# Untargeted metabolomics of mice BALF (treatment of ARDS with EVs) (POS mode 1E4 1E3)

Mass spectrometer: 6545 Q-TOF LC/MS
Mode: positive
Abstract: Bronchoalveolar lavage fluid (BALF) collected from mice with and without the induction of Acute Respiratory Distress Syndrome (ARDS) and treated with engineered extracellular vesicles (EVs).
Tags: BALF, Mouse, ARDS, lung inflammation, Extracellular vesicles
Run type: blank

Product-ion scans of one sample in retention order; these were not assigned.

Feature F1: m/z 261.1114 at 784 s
109.047 1
228.883 3
228.970 4
243.033 1
243.195 1
261.111 100

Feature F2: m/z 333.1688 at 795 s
129.053 22
147.080 16
149.097 11
191.104 14
204.022 14
214.932 9
232.144 10
241.195 14
247.129 13
251.128 9
255.123 7
256.992 19
268.837 25
277.100 7
288.134 10
295.169 15
298.110 8
333.168 100

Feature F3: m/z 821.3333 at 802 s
409.164 100
410.168 10
435.160 33

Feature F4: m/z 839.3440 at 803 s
148.990 2
409.164 26
435.160 19
446.106 3
452.173 7
453.171 100
453.478 6
684.663 3
773.803 3
828.245 5

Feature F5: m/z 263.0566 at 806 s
84.960 100
105.069 39
107.045 18
118.082 20
156.888 100
161.046 31
167.860 50
167.875 42
189.132 17
190.935 21
198.939 44
203.108 48
206.981 19
208.969 36
210.922 16
212.947 55
247.007 27
263.058 27

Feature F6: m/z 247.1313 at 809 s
71.085 100
84.960 92
116.998 22
121.027 7
138.970 6
140.919 29
150.948 60
162.094 18
164.912 24
169.103 26
170.927 49
180.993 47
182.965 75
183.067 35
200.921 41
208.106 25
214.919 87
215.036 22

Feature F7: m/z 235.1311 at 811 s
58.066 35
68.055 25
96.995 22
100.990 19
112.992 30
148.941 37
170.902 19
170.935 100
171.008 36
171.998 49
185.966 18
190.917 39
193.081 43
203.007 25
203.039 18
203.059 51
203.985 17
235.130 94

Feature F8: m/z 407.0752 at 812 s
121.067 67
133.099 79
176.076 100
197.078 44
231.102 45
269.010 78
287.810 64
303.214 39
310.949 38
313.989 75
320.813 54
337.121 75
343.129 44
347.180 63
357.155 60
369.014 81
375.142 44
389.222 40

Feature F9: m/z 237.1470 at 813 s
84.960 100
95.087 27
105.068 62
109.098 39
130.883 16
133.099 16
140.925 43
163.040 28
164.071 62
172.941 72
192.938 22
193.014 47
201.159 78
207.070 87
218.939 63
218.994 82
219.138 69
237.148 56

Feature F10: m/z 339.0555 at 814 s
57.072 10
80.945 13
85.100 13
190.944 11
191.972 13
237.041 11
237.130 12
238.923 22
263.112 11
269.082 12
282.887 18
284.943 12
293.038 22
302.884 10
303.123 10
307.187 19
324.673 15
339.055 100

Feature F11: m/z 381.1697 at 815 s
93.069 5
105.033 11
146.982 7
178.098 7
198.987 8
227.051 5
249.118 5
253.107 8
259.129 8
267.063 8
268.980 8
274.961 4
291.103 6
309.171 8
319.117 5
331.185 17
363.231 5
381.168 100

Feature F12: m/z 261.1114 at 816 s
99.043 30
121.048 10
124.096 6
136.930 16
137.089 5
160.993 13
181.912 44
189.085 20
196.067 7
210.926 16
214.216 15
215.135 17
224.865 25
225.061 11
228.966 7
230.020 4
243.938 11
261.109 100

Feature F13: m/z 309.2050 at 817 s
88.979 8
123.045 11
163.113 6
198.946 7
201.009 10
214.876 10
215.039 12
234.912 12
245.992 9
247.014 15
262.847 7
263.041 11
263.192 12
264.134 7
270.977 9
276.810 8
277.167 8
309.204 100

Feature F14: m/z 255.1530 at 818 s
69.071 21
71.084 17
83.083 26
84.961 100
114.058 29
139.074 21
164.991 28
177.161 17
179.950 34
190.968 15
195.135 21
199.152 43
202.167 24
204.938 18
209.045 23
209.130 16
222.928 15
255.153 25

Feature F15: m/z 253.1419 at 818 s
57.068 25
82.960 48
91.053 76
92.977 29
95.082 49
136.064 39
163.106 21
169.086 58
174.962 52
188.914 72
192.966 43
193.052 100
195.057 27
202.915 72
203.045 33
203.242 23
234.949 56
236.096 31

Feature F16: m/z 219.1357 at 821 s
59.067 18
84.960 100
87.045 30
118.920 12
124.964 23
128.965 11
138.978 23
141.023 29
142.982 30
147.082 31
154.931 9
160.989 13
168.991 42
172.984 8
188.971 27
194.059 12
210.050 19
215.066 14

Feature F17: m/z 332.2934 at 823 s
114.071 15
136.927 3
193.047 5
200.167 3
225.992 7
226.990 2
231.086 5
252.930 3
256.260 4
256.991 3
274.277 7
282.261 100
287.010 4
300.266 3
320.179 3
332.297 82

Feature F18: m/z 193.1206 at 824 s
84.959 6
84.970 1
128.946 8
142.980 5
142.994 1
160.942 7
160.988 1
161.021 11
161.096 2
165.048 3
178.999 1
193.120 100

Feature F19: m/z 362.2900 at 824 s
114.071 11
158.080 4
158.961 2
190.110 2
192.082 3
256.260 7
257.877 3
274.269 4
282.260 61
300.272 15
318.276 4
344.280 5
362.289 100

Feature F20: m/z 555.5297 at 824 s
256.265 13
281.262 4
282.261 100
555.528 77

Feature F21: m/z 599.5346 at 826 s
57.070 5
98.032 3
224.169 2
274.281 4
281.262 11
282.261 100
283.262 6
300.275 16
301.290 3
326.279 15
342.179 3
366.194 3
434.969 4
448.846 3
485.067 3
567.013 2
581.531 5

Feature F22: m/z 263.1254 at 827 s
93.070 38
140.915 20
149.133 25
156.889 31
169.914 22
174.048 17
181.936 18
186.902 61
198.941 46
198.976 22
199.003 31
202.980 17
207.865 55
215.218 48
231.946 29
239.003 14
244.944 34
263.125 100

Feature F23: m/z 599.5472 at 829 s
192.909 16
198.183 9
274.273 10
275.279 10
282.260 100
300.272 8
300.291 12
325.298 15
326.284 30
332.990 24
337.029 14
410.048 9
415.938 12
429.139 11
508.966 9
534.829 11
568.037 9
599.553 63

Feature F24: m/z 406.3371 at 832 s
106.073 28
121.065 9
132.066 17
132.101 13
148.003 13
158.075 12
192.908 12
217.123 14
235.126 18
256.266 28
262.946 15
277.139 10
300.290 100
306.871 9
311.202 13
332.149 12
344.306 51
388.303 15

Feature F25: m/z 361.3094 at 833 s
223.095 2
298.045 2
310.839 2
310.857 1
311.841 3
314.984 2
317.148 3
328.217 2
328.938 4
329.027 6
329.069 5
329.184 4
330.123 5
341.932 3
342.874 4
343.140 3
347.021 2
361.311 100

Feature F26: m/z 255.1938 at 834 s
56.963 15
57.005 1
84.959 8
107.054 5
127.072 9
146.976 13
147.018 1
167.146 19
168.928 2
190.910 3
199.127 16
204.890 11
208.977 7
219.003 5
221.893 5
255.195 100

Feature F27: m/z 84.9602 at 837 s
56.963 12
56.999 1
84.960 100

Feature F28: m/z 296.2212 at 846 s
84.958 17
136.058 17
140.114 9
152.151 6
161.093 6
199.967 13
222.154 6
222.929 5
227.996 5
245.994 17
246.888 9
248.103 11
250.164 13
257.947 7
263.968 5
264.195 100
279.005 5
296.217 51

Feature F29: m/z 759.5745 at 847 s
86.098 6
130.157 3
184.074 100
185.078 19
369.152 2
369.184 4
369.383 10
391.366 6
759.573 10

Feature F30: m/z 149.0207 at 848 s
84.960 42
116.986 100
149.023 10

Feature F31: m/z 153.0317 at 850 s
82.945 5
88.952 8
95.050 7
107.131 2
120.980 57
143.981 8
153.033 100

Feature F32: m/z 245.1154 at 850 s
84.956 6
111.958 29
127.015 19
150.964 6
168.107 30
180.880 7
180.960 8
183.011 50
188.922 20
189.027 11
198.911 29
199.189 8
207.911 38
213.024 100

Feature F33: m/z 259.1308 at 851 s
84.963 75
87.081 57
109.100 19
125.095 41
150.867 43
167.017 27
168.998 38
180.936 22
183.107 30
190.937 68
194.936 100
195.976 28
197.027 78
197.116 32
215.040 30
224.171 31
227.045 53
259.127 92

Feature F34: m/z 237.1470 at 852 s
84.957 74
96.056 72
96.079 37
123.047 37
123.115 43
128.954 68
142.985 48
149.041 63
149.062 44
160.991 32
170.932 85
172.936 22
178.963 40
190.943 100
192.938 76
204.984 40
218.937 85
237.144 90

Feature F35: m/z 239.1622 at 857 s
64.977 41
95.085 52
105.035 12
111.081 16
119.085 19
121.099 38
121.119 9
130.046 50
149.920 6
151.037 21
159.190 34
161.133 26
174.950 40
176.948 7
180.922 13
211.109 17
211.149 2
239.163 100

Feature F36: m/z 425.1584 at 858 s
119.084 12
155.037 8
173.951 12
195.101 9
205.162 10
209.115 12
245.118 12
250.952 10
269.307 15
288.252 10
313.202 7
342.905 9
346.977 13
361.113 7
365.226 7
393.017 12
407.141 10
425.159 100

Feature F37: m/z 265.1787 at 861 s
57.069 71
123.000 83
123.079 61
129.005 26
133.099 56
149.057 23
156.954 47
160.941 68
175.048 100
187.026 21
202.871 40
214.954 37
216.020 43
219.005 34
219.889 18
232.959 29
233.172 21
244.992 33

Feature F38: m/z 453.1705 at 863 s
186.224 7
210.994 11
214.253 7
235.071 7
235.161 2
239.132 3
242.279 3
265.103 6
273.094 3
367.280 3
374.878 2
394.201 2
397.118 4
399.131 3
407.276 4
421.085 3
421.212 3
453.170 100

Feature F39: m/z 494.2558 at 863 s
69.034 3
80.049 100
91.035 2
97.030 3
119.086 31
135.080 18
147.062 2
173.094 3
273.143 2
414.153 2
415.203 3
444.158 5
449.158 2

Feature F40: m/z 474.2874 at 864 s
60.056 6
60.081 100
69.035 6
109.024 2
119.085 57
133.062 4
135.082 20
147.068 3
204.980 3
281.140 8
317.100 3
341.069 3
364.190 3
372.116 2
415.211 3
418.115 5
428.172 3
443.154 5

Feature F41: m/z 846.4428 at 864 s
83.048 2
119.085 100
129.056 3
135.081 26
147.066 5
203.103 3
281.141 11
415.212 78
416.216 2
478.328 2

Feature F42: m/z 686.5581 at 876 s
57.069 22
59.046 18
80.056 8
83.084 8
112.038 7
164.007 10
223.065 5
236.164 8
282.927 6
377.952 7
391.366 12
443.204 6
497.386 40
512.950 8
525.415 100
563.078 6
567.073 11
644.825 23

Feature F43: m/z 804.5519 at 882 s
86.094 6
108.078 6
109.064 7
146.981 19
253.052 10
374.193 10
413.269 100
414.271 60
437.125 5
478.339 9
479.334 8
526.328 5
599.502 8
621.488 23
745.479 28
781.554 7
783.836 12
804.552 38

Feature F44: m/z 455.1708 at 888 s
57.072 4
243.137 7
343.130 1
422.998 2
439.308 2
439.510 3
455.170 100

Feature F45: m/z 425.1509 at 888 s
175.010 2
242.215 6
325.088 16
349.305 2
368.339 2
393.014 5
393.201 7
393.892 1
395.132 4
425.154 100

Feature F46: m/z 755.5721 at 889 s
117.093 1
146.981 1
369.186 1
369.227 1
369.301 2
369.384 10
409.177 2
645.025 1
723.039 1
723.104 1
725.920 1
737.313 1
755.572 100

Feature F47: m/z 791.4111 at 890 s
276.886 2
331.133 14
332.136 14
387.194 100
388.199 81
389.201 6
409.177 3
599.264 2
599.756 2
678.919 2

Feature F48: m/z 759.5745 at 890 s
104.107 2
147.063 2
147.114 2
184.074 100
185.079 14
309.212 2
369.385 5
373.039 5
409.179 7
588.482 2
759.570 10

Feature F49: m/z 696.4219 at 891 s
123.082 2
278.210 25
309.202 10
310.237 100
311.145 3
331.127 4
357.151 3
377.083 2
387.193 5
409.175 21
410.176 4
490.272 5
527.804 3
614.851 3
696.420 2

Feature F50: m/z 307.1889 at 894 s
88.978 3
106.976 7
133.061 5
136.934 4
160.989 9
163.112 3
195.135 7
197.084 34
218.912 7
233.183 2
240.903 2
251.017 3
265.219 4
281.005 16
287.163 7
288.874 6
289.173 3
307.188 100

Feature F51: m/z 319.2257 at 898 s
69.070 2
115.038 5
123.114 3
149.014 5
187.074 7
225.035 4
226.986 3
240.919 3
242.210 5
256.995 37
257.270 3
259.167 5
271.283 4
287.005 2
287.147 4
299.025 6
301.198 3
319.225 100

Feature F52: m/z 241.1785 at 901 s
55.053 5
71.086 2
81.031 100
82.035 3
110.071 10
131.053 3
139.076 3
153.088 25
164.920 4
190.968 3

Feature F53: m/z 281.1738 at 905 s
234.057 8
234.112 1
244.992 2
248.919 1
248.958 1
249.189 3
263.231 1
265.052 3
265.072 1
281.173 100

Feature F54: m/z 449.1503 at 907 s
352.846 2
369.387 3
370.392 1
393.083 6
404.452 1
416.991 2
417.118 5
417.174 3
417.193 2
417.222 1
429.197 4
431.255 2
431.367 1
432.877 3
438.526 1
439.014 1
449.150 100

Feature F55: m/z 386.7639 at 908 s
60.082 2
130.163 1
227.240 2
295.196 4
299.119 1
337.041 1
354.912 1
355.112 2
355.161 2
355.206 1
369.185 5
369.234 1
369.384 3
370.182 3
378.272 3
385.215 1
386.763 100

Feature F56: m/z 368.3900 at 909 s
202.919 1
308.097 2
319.033 23
320.033 5
322.214 1
323.260 1
326.927 4
332.180 3
336.166 4
336.970 1
343.358 3
343.392 1
351.065 1
351.145 2
351.191 3
368.389 100

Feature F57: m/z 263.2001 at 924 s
80.943 12
84.958 22
115.037 9
123.113 30
128.126 10
129.056 8
140.071 6
155.052 21
173.050 23
175.996 18
176.024 2
205.248 15
214.022 14
214.048 2
215.218 28
218.168 10
245.156 43
263.202 100

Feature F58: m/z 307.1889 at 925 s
109.104 5
146.102 8
160.991 11
163.075 5
209.136 13
209.183 1
244.011 8
244.900 3
256.915 3
256.932 2
261.185 3
275.072 1
275.126 14
275.153 2
307.191 100

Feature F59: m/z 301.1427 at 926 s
105.035 38
189.019 37
211.097 100
227.199 16
234.948 11
236.934 27
236.971 15
255.214 10
264.911 4
282.932 50

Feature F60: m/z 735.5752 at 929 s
86.097 7
124.998 2
184.074 100
185.077 12
735.575 11
